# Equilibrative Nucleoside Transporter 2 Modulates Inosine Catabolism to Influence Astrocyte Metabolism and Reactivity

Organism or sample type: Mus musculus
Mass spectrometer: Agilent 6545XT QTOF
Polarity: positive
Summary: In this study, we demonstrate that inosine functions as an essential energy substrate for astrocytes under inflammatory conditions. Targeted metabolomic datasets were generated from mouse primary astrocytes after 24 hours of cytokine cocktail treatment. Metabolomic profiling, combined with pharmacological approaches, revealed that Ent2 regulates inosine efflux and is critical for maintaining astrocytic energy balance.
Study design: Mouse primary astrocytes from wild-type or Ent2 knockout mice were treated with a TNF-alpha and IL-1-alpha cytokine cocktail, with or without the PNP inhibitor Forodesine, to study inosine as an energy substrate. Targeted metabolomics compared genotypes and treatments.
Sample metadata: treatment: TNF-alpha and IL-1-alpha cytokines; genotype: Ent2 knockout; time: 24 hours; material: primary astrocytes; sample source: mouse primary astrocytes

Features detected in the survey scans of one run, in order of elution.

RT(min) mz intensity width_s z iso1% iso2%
9.93 212.095 5.2e2 226 - - -
9.94 121.040 3.2e2 5 - - -
9.96 180.102 2.8e2 4 - - -
9.96 186.112 2.3e2 3 - - -
9.97 202.106 2.5e2 5 - - -
9.99 142.122 2.9e2 2 - - -
9.99 125.071 3.3e2 10 - - -
9.99 129.102 3.2e2 6 - - -
10.00 137.097 3.4e2 3 - - -
10.00 320.873 3.1e2 22 - - -
10.01 288.087 3.1e2 3 - - -
10.04 183.102 3.4e2 23 - - -
10.04 427.377 2.5e2 4 - - -
10.05 124.076 4.5e2 32 - - -
10.05 154.086 3.4e2 7 - - -
10.06 447.344 3.5e2 45 - - -
10.06 138.066 3.2e2 2 - - -
10.06 203.222 3.1e2 11 - - -
10.09 413.265 3.3e2 36 - - -
10.09 251.982 3.1e2 13 - - -
10.10 112.076 3.9e2 28 - - -
10.10 123.118 2.4e2 4 - - -
10.12 281.048 7.1e2 172 - - -
10.12 156.139 4.0e2 23 - - -
10.12 98.975 2.5e2 3 - - -
10.13 55.054 3.8e2 9 - - -
10.13 116.071 3.3e2 12 - - -
10.14 78.985 1.1e3 199 - - -
10.15 125.096 3.0e2 3 - - -
10.15 114.092 2.6e2 3 - - -
10.16 115.076 3.8e2 56 - - -
10.19 123.055 3.2e2 3 - - -
10.19 202.105 3.0e2 3 - - -
10.21 154.086 3.1e2 5 - - -
10.22 138.951 5.0e2 83 - - -
10.23 107.086 4.1e2 24 - - -
10.23 223.045 3.6e2 34 - - -
10.24 109.101 6.1e2 132 - - -
10.24 165.054 3.1e2 13 - - -
10.24 243.218 6.7e2 30 - - -
